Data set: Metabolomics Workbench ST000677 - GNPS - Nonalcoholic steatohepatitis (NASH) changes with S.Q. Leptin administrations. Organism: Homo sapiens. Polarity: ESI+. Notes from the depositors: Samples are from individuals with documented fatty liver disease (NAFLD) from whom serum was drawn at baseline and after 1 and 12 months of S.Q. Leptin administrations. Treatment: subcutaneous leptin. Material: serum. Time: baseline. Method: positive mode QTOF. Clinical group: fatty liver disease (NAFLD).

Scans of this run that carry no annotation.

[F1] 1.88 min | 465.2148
[197.0707, 128], [220.1241, 228], [223.1630, 237], [224.1716, 120], [235.1470, 999], [237.1627, 218], [259.0078, 77], [281.1107, 123], [313.1411, 132], [331.1460, 674], [405.2250, 82], [412.3268, 82], [430.3481, 87], [448.3482, 211]

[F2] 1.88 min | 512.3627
[177.1118, 12], [184.0737, 222], [185.0751, 108], [186.0773, 85], [327.2014, 28], [417.3743, 13], [431.3909, 31], [441.3739, 45], [459.3830, 59], [477.3955, 98], [477.4223, 14], [494.3552, 28], [495.4077, 195], [512.3636, 999]

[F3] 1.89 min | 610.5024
[277.2144, 42], [279.2293, 95], [389.3385, 64], [403.3584, 100], [433.3423, 40], [435.3434, 88], [447.2502, 55], [523.3609, 260], [539.4494, 85], [550.3398, 52], [557.4587, 386], [575.4631, 999], [593.4777, 626], [610.4990, 370]

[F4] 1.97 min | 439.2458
[119.0854, 25], [135.0784, 64], [161.1329, 27], [199.1119, 21], [207.0994, 63], [263.1274, 54], [267.2924, 32], [305.1711, 24], [319.1942, 999], [379.1368, 24], [379.2205, 198], [421.2888, 24], [422.3373, 31], [439.2499, 855]

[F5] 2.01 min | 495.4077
[217.1013, 71], [284.1906, 44], [285.2633, 65], [317.2433, 45], [417.3718, 122], [431.3879, 245], [435.1551, 216], [441.3649, 247], [442.3759, 54], [459.3656, 142], [459.3846, 319], [477.2212, 113], [477.3919, 669], [495.4043, 999]

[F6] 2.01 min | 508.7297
[59.0643, 334], [88.1115, 169], [104.1038, 184], [184.0744, 825], [223.0466, 673], [251.2024, 143], [368.7360, 346], [453.1228, 576], [472.4368, 490], [473.3595, 932], [490.4177, 299], [491.2182, 300], [491.2448, 399], [491.3605, 999]

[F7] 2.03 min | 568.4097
[104.1074, 22], [184.0732, 102], [492.3471, 66], [510.3564, 999], [568.4111, 156]

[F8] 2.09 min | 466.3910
[189.1611, 59], [239.1467, 95], [279.2321, 140], [307.2645, 79], [333.2734, 70], [385.3510, 52], [389.3352, 135], [395.3351, 55], [403.3558, 379], [403.3742, 92], [413.3409, 546], [431.3488, 685], [449.3604, 777], [466.3978, 999]

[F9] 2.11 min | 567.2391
[59.0625, 112], [319.1854, 7], [507.2741, 9], [507.3484, 69], [508.2250, 9], [526.2164, 14], [526.2391, 83], [532.4464, 9], [549.3765, 15], [567.2362, 999]

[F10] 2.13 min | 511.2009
[86.0963, 28], [104.1082, 156], [105.1109, 41], [124.9998, 44], [184.0731, 723], [185.0750, 226], [328.2953, 41], [434.2776, 19], [455.1353, 371], [492.3399, 26], [493.3474, 360], [511.1980, 999]

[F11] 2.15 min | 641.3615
[111.0539, 21], [111.0920, 440], [119.0854, 15], [153.1411, 19], [447.3865, 19], [531.2716, 45], [581.0956, 22], [581.2113, 41], [581.3338, 38], [583.2649, 11], [605.2316, 41], [605.3520, 17], [638.2686, 11], [641.3641, 999]

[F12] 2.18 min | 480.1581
[149.0425, 104], [167.0568, 52], [207.0323, 420], [223.0639, 734], [267.0005, 109], [281.0522, 999], [297.0813, 566], [339.2847, 83], [355.0686, 245], [355.0910, 53], [371.1038, 332], [445.1165, 230], [462.3037, 57], [463.1299, 511]

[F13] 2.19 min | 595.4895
[317.1136, 254], [375.3576, 88], [391.3509, 74], [405.3683, 116], [435.3462, 128], [463.3815, 88], [535.1791, 83], [535.3230, 80], [535.3761, 88], [559.4714, 407], [560.4612, 80], [560.4928, 77], [577.4835, 999], [595.4903, 860]

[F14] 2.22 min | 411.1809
[59.0614, 65], [133.0644, 420], [215.1062, 66], [261.1207, 84], [277.1098, 161], [295.1945, 154], [308.1396, 65], [308.1706, 78], [310.1711, 661], [351.1917, 153], [351.2091, 228], [351.2292, 233], [351.2513, 70], [411.1808, 999]

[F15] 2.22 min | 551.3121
[119.0844, 103], [120.0885, 73], [264.1339, 28], [265.1327, 36], [295.1938, 235], [309.1240, 31], [313.2031, 30], [399.2050, 27], [510.2245, 34], [533.2615, 40], [533.2831, 30], [533.2958, 28], [534.2781, 999], [551.3116, 256]

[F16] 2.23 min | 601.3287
[71.0615, 165], [323.2173, 11], [323.2722, 12], [345.2109, 52], [377.1894, 9], [481.2820, 7], [541.3077, 11], [541.3593, 11], [546.3501, 11], [565.3952, 25], [583.3774, 29], [583.4835, 17], [599.3845, 7], [601.3286, 999]

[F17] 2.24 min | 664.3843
[132.1368, 31], [133.0957, 27], [184.0740, 63], [295.1187, 61], [487.2796, 40], [517.2119, 52], [517.2350, 25], [535.2342, 115], [546.3433, 24], [570.2242, 48], [573.2823, 31], [591.3120, 54], [647.3571, 462], [664.3864, 999]

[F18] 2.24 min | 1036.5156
[397.1992, 46], [506.3635, 21], [531.2740, 999], [532.2808, 35], [546.3649, 50], [547.2830, 32], [547.3535, 21], [548.3032, 698], [569.2124, 22]

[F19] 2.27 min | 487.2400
[133.0479, 9], [146.9791, 13], [151.0517, 31], [209.0805, 9], [217.0983, 93], [235.1091, 167], [281.0715, 134], [295.1917, 20], [307.1920, 9], [321.2326, 10], [430.0977, 17], [446.1273, 26], [470.3882, 12], [487.2398, 999]

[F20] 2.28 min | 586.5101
[235.2062, 232], [253.2168, 218], [263.2332, 226], [281.2465, 937], [299.2558, 196], [317.2716, 693], [371.2195, 223], [372.2304, 376], [373.2325, 482], [533.4502, 463], [533.4765, 205], [551.4543, 276], [551.4777, 815], [569.4738, 999]

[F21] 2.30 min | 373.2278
[235.1558, 93], [263.2359, 92], [264.2400, 289], [284.2666, 131], [295.1963, 999], [313.2194, 94], [320.3050, 95], [338.2720, 327], [338.2972, 76], [338.3180, 134], [355.2083, 315], [356.1087, 138], [356.2872, 147], [373.2262, 124]

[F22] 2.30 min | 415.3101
[119.0854, 93], [295.1946, 999], [296.1954, 26], [313.2056, 56], [355.2168, 203], [355.2519, 54]

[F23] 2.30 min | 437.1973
[217.0540, 26], [261.0388, 25], [295.1945, 302], [336.2169, 33], [355.1945, 10], [355.2253, 48], [377.1277, 56], [377.1991, 517], [377.2508, 13], [395.2131, 16], [419.3785, 11], [437.1932, 999]

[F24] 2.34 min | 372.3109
[121.1007, 81], [123.1185, 85], [135.1169, 73], [161.1313, 97], [175.1485, 99], [245.2256, 611], [263.2362, 999], [283.2618, 266], [319.3027, 85], [337.2750, 756], [337.3124, 125], [355.1098, 277], [355.2854, 579], [372.3138, 672]

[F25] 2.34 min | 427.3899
[59.0627, 87], [85.0264, 21], [105.0297, 148], [149.0217, 33], [301.1454, 62], [307.1915, 94], [307.2154, 63], [324.3282, 999], [341.1241, 108], [341.2140, 33], [383.1797, 88], [391.3584, 124], [409.3622, 73]

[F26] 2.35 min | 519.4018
[177.1572, 17], [239.1613, 48], [301.2155, 18], [331.2961, 39], [395.2856, 15], [434.1593, 23], [442.3366, 15], [459.2054, 112], [460.2465, 49], [460.2737, 37], [465.3831, 24], [483.3851, 24], [517.7608, 13], [519.4026, 999]

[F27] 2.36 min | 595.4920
[277.2189, 62], [279.2298, 96], [317.1161, 334], [391.3606, 128], [405.3686, 154], [435.3486, 117], [477.3691, 59], [535.1790, 70], [535.1980, 65], [541.4617, 70], [559.4749, 671], [560.4734, 158], [577.4885, 999], [595.4958, 860]

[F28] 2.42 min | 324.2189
[57.0718, 24], [85.0677, 29], [149.0218, 534], [191.1813, 33], [205.0832, 199], [279.0883, 70], [279.1584, 297], [289.1619, 71], [289.2173, 27], [289.2570, 18], [306.2065, 27], [306.2279, 41], [307.2108, 28], [324.2142, 999]

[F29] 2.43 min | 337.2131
[59.0620, 992], [279.0953, 96], [337.2138, 999]

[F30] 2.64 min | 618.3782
[88.1126, 240], [119.0835, 16], [337.2385, 13], [338.2420, 16], [339.2516, 24], [340.2506, 26], [531.2717, 67], [618.3755, 999]

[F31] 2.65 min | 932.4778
[581.2422, 90], [637.3081, 999], [654.3348, 440], [932.4898, 145]

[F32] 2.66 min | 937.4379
[301.1416, 360], [659.2908, 872], [937.4467, 999]

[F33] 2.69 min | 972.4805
[581.2437, 112], [637.3068, 999], [638.3139, 66], [654.3346, 392], [655.3350, 20], [972.4843, 333]

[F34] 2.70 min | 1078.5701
[119.0882, 26], [307.1212, 22], [411.1773, 23], [531.2739, 999], [548.3017, 111], [1078.5670, 647]

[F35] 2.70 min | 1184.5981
[397.2018, 50], [411.1793, 23], [531.2750, 999], [548.3024, 113], [637.3046, 104], [654.3310, 46], [1184.6041, 601]

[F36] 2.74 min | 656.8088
[525.1810, 25], [526.1846, 27], [527.1838, 69], [581.2433, 112], [582.2440, 84], [583.2432, 406], [637.3087, 306], [638.3093, 28], [639.3116, 999], [640.3167, 78], [654.3383, 54], [656.8109, 123]

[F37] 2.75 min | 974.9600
[338.2971, 18], [525.1838, 16], [581.2356, 56], [581.2568, 37], [637.3059, 789], [638.3109, 66], [639.3079, 29], [644.3282, 39], [654.3314, 155], [655.3623, 36], [659.2852, 587], [966.4183, 32], [966.4620, 16], [974.9623, 999]

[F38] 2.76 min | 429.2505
[295.1947, 681], [309.2097, 452], [310.2188, 22], [313.2026, 34], [327.2218, 24], [369.2267, 161], [369.2477, 57], [369.2714, 20], [376.3562, 14], [412.3508, 17], [429.2509, 999]

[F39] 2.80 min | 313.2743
[91.0547, 526], [109.1035, 27], [121.0265, 36], [123.1194, 27], [147.1194, 21], [149.0234, 592], [170.0467, 23], [205.0866, 197], [249.2170, 16], [257.2514, 67], [271.9439, 23], [281.2471, 41], [295.1881, 54], [313.2761, 999]

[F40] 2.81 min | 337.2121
[59.0624, 999], [216.9476, 27], [279.0975, 52], [337.2121, 566]

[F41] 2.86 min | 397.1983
[101.0166, 22], [119.0841, 292], [129.0521, 25], [133.0655, 106], [135.0834, 51], [151.0724, 31], [217.1193, 24], [245.1064, 35], [256.9734, 44], [263.1259, 165], [263.1419, 36], [338.8585, 20], [347.2879, 31], [397.2029, 999]

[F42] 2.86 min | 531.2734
[119.0853, 376], [133.0643, 70], [135.0808, 12], [235.1458, 22], [237.1621, 9], [243.1012, 18], [261.1130, 9], [263.1277, 74], [279.1242, 9], [307.1193, 37], [397.1998, 110], [411.1803, 61], [531.2750, 999]

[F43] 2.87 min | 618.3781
[88.0756, 9], [88.1119, 222], [337.2399, 17], [338.2398, 13], [339.2556, 25], [340.2596, 12], [400.1846, 7], [531.2673, 41], [533.3702, 6], [558.3597, 14], [560.3609, 17], [586.4262, 7], [616.4117, 14], [618.3706, 999]

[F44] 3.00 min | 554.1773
[207.0322, 62], [223.0625, 198], [266.9995, 131], [281.0518, 170], [297.0833, 54], [341.0171, 22], [355.0694, 588], [371.1016, 999], [419.1864, 27], [420.1885, 53], [519.1351, 35], [537.1503, 104], [554.1754, 262]

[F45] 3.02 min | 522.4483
[104.1077, 78], [184.0723, 385], [279.2290, 36], [449.1319, 41], [451.3956, 62], [464.3869, 142], [469.4039, 429], [481.3635, 35], [487.4149, 487], [504.3069, 35], [504.3474, 125], [504.4069, 66], [505.3165, 83], [505.4268, 999]

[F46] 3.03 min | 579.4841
[301.1404, 999], [561.4863, 59], [579.4902, 352]

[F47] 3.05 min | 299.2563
[81.0671, 113], [96.9510, 90], [130.9354, 576], [151.0291, 70], [153.0147, 71], [180.9761, 61], [187.0003, 999], [243.0627, 338], [245.2214, 133], [263.2359, 185], [281.1616, 57], [281.2474, 358], [282.1706, 96], [299.2538, 344]

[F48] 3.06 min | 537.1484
[104.1096, 378], [207.0268, 356], [221.0863, 73], [223.0591, 221], [281.0491, 663], [282.0462, 747], [355.0666, 745], [355.0887, 466], [371.1012, 565], [371.1190, 286], [388.8838, 195], [478.8566, 324], [504.1102, 999], [537.1501, 671]

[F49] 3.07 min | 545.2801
[165.0289, 23], [183.0414, 97], [229.0028, 225], [379.1120, 92], [433.7902, 20], [435.1695, 999], [545.2777, 528]

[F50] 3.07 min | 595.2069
[59.0621, 212], [279.2278, 31], [317.1122, 438], [406.3687, 38], [524.4353, 64], [533.1415, 86], [542.4691, 195], [560.4661, 275], [560.4898, 230], [577.4846, 201], [578.4619, 45], [578.4906, 163], [578.5021, 67], [595.2100, 999]

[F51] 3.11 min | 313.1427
[57.0727, 25], [91.0545, 563], [109.0969, 35], [149.0220, 999], [181.0904, 42], [205.0851, 330], [239.0687, 71], [253.2607, 83], [255.1791, 54], [263.2311, 48], [271.9510, 35], [295.1864, 29], [295.2803, 29], [313.1465, 652]

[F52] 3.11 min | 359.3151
[59.0640, 74], [85.0663, 110], [128.9516, 55], [234.9182, 213], [239.2335, 37], [256.9633, 58], [298.9542, 226], [301.1371, 750], [311.2939, 64], [341.0928, 67], [341.2932, 89], [341.3123, 275], [342.0967, 999], [342.3230, 90]

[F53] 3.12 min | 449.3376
[59.0621, 467], [88.1130, 10], [104.9944, 17], [171.1297, 11], [243.0223, 44], [367.2856, 150], [367.3208, 11], [389.0125, 22], [389.2617, 44], [389.3174, 17], [407.2633, 11], [432.3473, 12], [449.3408, 999]

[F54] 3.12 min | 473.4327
[59.0625, 999], [87.0694, 43], [88.0812, 43], [88.1129, 227], [119.0841, 44], [220.1738, 34], [301.1445, 159], [306.1938, 120], [413.2546, 93], [413.2745, 93], [420.4189, 117], [456.2659, 73]

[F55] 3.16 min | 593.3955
[59.0618, 139], [301.1404, 122], [307.1153, 327], [363.1735, 908], [419.2351, 934], [475.2918, 596], [522.4354, 252], [533.3159, 244], [537.2963, 112], [540.4407, 123], [558.4666, 422], [575.4630, 359], [576.3563, 85], [576.4711, 999]

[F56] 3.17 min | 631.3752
[59.0626, 999], [199.0165, 259], [439.2295, 385], [571.2083, 439], [571.2454, 439], [571.3625, 220], [596.1146, 561], [613.4315, 910], [614.3318, 171], [614.3574, 456]

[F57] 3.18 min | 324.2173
[97.0677, 36], [149.0232, 999], [167.1128, 63], [205.0874, 587], [242.2357, 38], [279.1597, 995], [307.1437, 172], [307.1750, 129], [307.2121, 43], [307.2475, 257]

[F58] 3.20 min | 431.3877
[137.0956, 23], [161.0378, 55], [165.0899, 312], [279.1227, 32], [312.2947, 123], [330.2364, 60], [330.2532, 33], [357.1427, 38], [378.9164, 42], [396.3513, 28], [396.3625, 23], [396.9430, 34], [413.3528, 21], [431.3820, 999]

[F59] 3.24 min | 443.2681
[309.2094, 544], [323.2253, 999], [324.2292, 24], [341.2340, 41], [383.2482, 240], [383.2837, 30], [443.2654, 770]

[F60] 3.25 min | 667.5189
[309.2085, 175], [323.2245, 112], [341.2416, 7], [383.2507, 43], [389.2912, 5], [607.4999, 130], [667.5184, 999]

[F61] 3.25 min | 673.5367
[329.2426, 999], [367.2816, 192], [389.2626, 59], [613.5007, 26], [673.5350, 760]

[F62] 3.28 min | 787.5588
[184.0740, 112], [309.2125, 194], [383.2476, 82], [401.2641, 42], [443.2671, 999], [443.3220, 35], [443.3439, 76], [503.1919, 47], [653.4850, 42], [653.5103, 41], [667.5132, 126], [727.4512, 51], [727.4752, 47], [727.5402, 572]

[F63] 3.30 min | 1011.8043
[309.2103, 22], [383.2459, 15], [653.5036, 22], [667.5195, 611], [727.4548, 15], [727.5381, 71], [951.6646, 26], [951.7173, 64], [951.7681, 14], [1011.8060, 999]

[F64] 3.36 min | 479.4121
[59.0626, 58], [88.0772, 21], [88.1126, 999], [89.1158, 225], [443.3882, 31], [461.4007, 54]

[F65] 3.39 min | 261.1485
[98.9755, 999], [98.9873, 299], [99.9784, 234], [140.0027, 584], [140.9655, 159], [141.0045, 193], [159.0048, 210], [159.0333, 204], [159.9979, 317], [160.0374, 422], [201.0267, 213], [201.0544, 284], [202.1135, 190], [220.1012, 149]

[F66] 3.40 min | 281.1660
[93.0312, 21], [121.0272, 30], [122.0303, 33], [123.0319, 28], [149.0224, 609], [150.0265, 772], [151.0275, 999], [205.0837, 39], [206.0903, 79], [207.0931, 186]

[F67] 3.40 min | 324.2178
[149.0219, 468], [180.0868, 11], [205.0882, 207], [220.1149, 12], [262.9810, 13], [279.0956, 65], [279.1592, 526], [289.1746, 20], [324.2182, 999]

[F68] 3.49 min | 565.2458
[59.0622, 22], [215.1364, 27], [215.1491, 12], [223.0490, 94], [279.1137, 14], [335.1714, 15], [377.0862, 48], [425.3221, 51], [453.1229, 202], [509.1654, 61], [509.1896, 182], [509.2209, 9], [530.3594, 19], [565.2493, 999]

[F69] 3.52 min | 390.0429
[111.0872, 327], [149.0228, 853], [167.0338, 546], [223.1998, 412], [223.2108, 837], [330.2395, 501], [349.0622, 467], [349.2723, 564], [355.0880, 585], [355.2072, 520], [355.2861, 959], [373.2027, 999], [373.2640, 500], [373.2887, 699]

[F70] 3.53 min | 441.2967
[59.0613, 18], [298.9505, 19], [321.1961, 17], [321.2154, 25], [323.2190, 16], [380.9610, 32], [381.2320, 18], [383.3123, 124], [406.3690, 50], [423.2648, 19], [423.3593, 39], [424.3009, 44], [424.3816, 45], [441.2974, 999]

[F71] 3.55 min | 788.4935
[59.0633, 166], [184.0716, 999], [185.0718, 89], [397.2853, 524], [397.3048, 175], [398.2971, 819], [413.2531, 76], [429.2486, 78], [686.2079, 131], [726.6868, 101], [729.3773, 135], [771.4388, 70], [771.5685, 244], [786.1251, 141]

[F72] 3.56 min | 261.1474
[98.9758, 999], [99.9768, 236], [99.9820, 115], [139.9994, 260], [140.9626, 121], [141.0016, 249], [141.0394, 133], [158.9986, 104], [159.0309, 209], [160.0004, 117], [160.0214, 92], [160.0323, 86], [200.9340, 145], [226.1419, 176]

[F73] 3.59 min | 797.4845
[250.1046, 9], [292.1522, 15], [380.1670, 11], [404.1995, 6], [422.2159, 33], [448.1952, 11], [678.4568, 295], [704.4374, 189], [794.9578, 8], [797.4917, 999]

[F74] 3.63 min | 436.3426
[71.0863, 15], [113.1335, 26], [149.0221, 391], [167.0325, 73], [223.1533, 13], [261.0404, 17], [261.1490, 33], [279.1570, 80], [377.1273, 36], [391.2849, 525], [419.2313, 11], [419.3724, 45], [436.3422, 999]

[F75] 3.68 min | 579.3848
[301.1411, 999], [579.3781, 74]

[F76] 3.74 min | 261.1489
[98.9760, 999], [99.9824, 193], [141.0021, 160], [141.0114, 206], [158.9996, 892], [159.0216, 121], [159.0320, 97], [159.9886, 512], [200.0232, 163], [201.0330, 218], [201.0664, 371], [220.0228, 229], [220.0522, 229], [226.1987, 58]

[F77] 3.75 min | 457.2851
[173.0427, 21], [285.1693, 41], [289.1000, 20], [322.2113, 23], [323.2281, 672], [337.2373, 77], [341.2383, 32], [345.1493, 20], [345.1642, 39], [397.2580, 50], [397.2902, 203], [401.2251, 198], [416.2642, 48], [457.2841, 999]

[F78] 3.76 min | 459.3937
[59.0625, 283], [69.0471, 19], [88.1150, 51], [123.1182, 19], [301.1424, 271], [324.2197, 31], [325.2307, 21], [325.2473, 21], [399.2927, 23], [401.3411, 92], [403.2296, 11], [403.2523, 11], [442.3244, 36], [459.3943, 999]

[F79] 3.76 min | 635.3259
[163.1113, 16], [219.1749, 39], [241.1915, 7], [271.2036, 23], [279.1119, 20], [335.1842, 8], [361.1008, 26], [411.0651, 10], [467.1214, 13], [467.1457, 49], [523.2045, 117], [575.2586, 10], [579.2646, 169], [635.3239, 999]

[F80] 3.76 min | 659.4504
[177.0884, 155], [178.0883, 28], [178.1044, 21], [301.1397, 999], [381.2913, 74], [381.3088, 81], [459.2684, 30], [460.2717, 106], [539.2681, 74], [597.1777, 26], [659.4423, 144]

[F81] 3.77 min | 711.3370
[59.0627, 61], [266.9797, 111], [413.2662, 21], [609.1147, 26], [649.2070, 7], [649.2681, 20], [651.3575, 13], [711.3383, 999]

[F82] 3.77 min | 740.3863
[88.1141, 833], [381.2934, 822], [381.3221, 449], [382.2995, 999], [382.3280, 180], [413.2634, 437], [413.2863, 468], [414.2739, 687], [522.2585, 491], [680.1822, 240]

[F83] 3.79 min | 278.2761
[98.9744, 416], [121.0314, 33], [149.0222, 999], [158.0114, 565], [159.0316, 49], [205.0858, 338], [218.0323, 120], [218.0746, 141], [218.1571, 57], [237.0052, 26], [243.1151, 27], [261.1411, 58], [261.2381, 81], [261.2569, 28]

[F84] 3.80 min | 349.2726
[86.0983, 8], [111.1131, 10], [128.9556, 17], [222.9973, 11], [286.9165, 9], [288.9659, 9], [288.9923, 9], [289.1783, 12], [296.9185, 38], [314.9224, 10], [314.9405, 16], [331.9605, 13], [332.3093, 33], [349.2715, 999]

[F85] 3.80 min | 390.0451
[130.0622, 286], [149.0205, 999], [150.0224, 286], [167.0370, 302], [223.2038, 349], [223.2197, 262], [329.8208, 243], [331.0112, 243], [348.9838, 437], [349.0492, 546], [349.0708, 733], [355.2247, 252], [373.1863, 452], [373.2960, 678]

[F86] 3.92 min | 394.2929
[59.0627, 43], [116.1423, 49], [149.0224, 300], [150.0261, 360], [151.0275, 420], [152.0305, 137], [167.0308, 41], [168.0366, 60], [169.0401, 70], [170.0415, 27], [281.1654, 52], [282.1667, 53], [377.3308, 93], [394.2955, 999]

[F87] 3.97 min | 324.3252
[86.0963, 18], [149.0233, 187], [205.0838, 71], [261.9889, 6], [279.0956, 13], [279.1595, 177], [289.1591, 10], [289.2008, 15], [306.1863, 7], [307.1818, 10], [307.2564, 19], [324.3257, 999]

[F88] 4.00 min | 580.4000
[119.0849, 259], [293.2110, 33], [301.1406, 999], [302.1437, 974], [413.2682, 24], [429.2976, 59], [443.2833, 31], [544.4829, 32], [545.4952, 21], [562.4927, 132], [563.3748, 742], [563.5028, 23], [580.4071, 636]

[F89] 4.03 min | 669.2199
[59.0625, 151], [163.1074, 16], [219.1736, 630], [279.0935, 116], [391.3174, 57], [413.2699, 91], [544.8962, 32], [596.3761, 192], [606.9556, 27], [609.0971, 17], [609.3793, 24], [616.1813, 27], [652.3493, 25], [669.2225, 999]

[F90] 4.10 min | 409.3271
[57.0723, 21], [71.0872, 34], [113.1318, 32], [149.0225, 995], [150.0258, 487], [167.0329, 138], [168.0362, 72], [262.1520, 30], [279.1584, 55], [280.1625, 99], [392.2874, 999], [409.3290, 318]

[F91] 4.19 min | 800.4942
[149.0231, 100], [150.0274, 37], [167.0322, 35], [184.0703, 45], [279.1572, 32], [280.1662, 29], [391.2840, 277], [392.2892, 462], [393.2909, 258], [410.2939, 33], [410.3368, 29], [414.2704, 32], [782.5649, 39], [800.4989, 999]
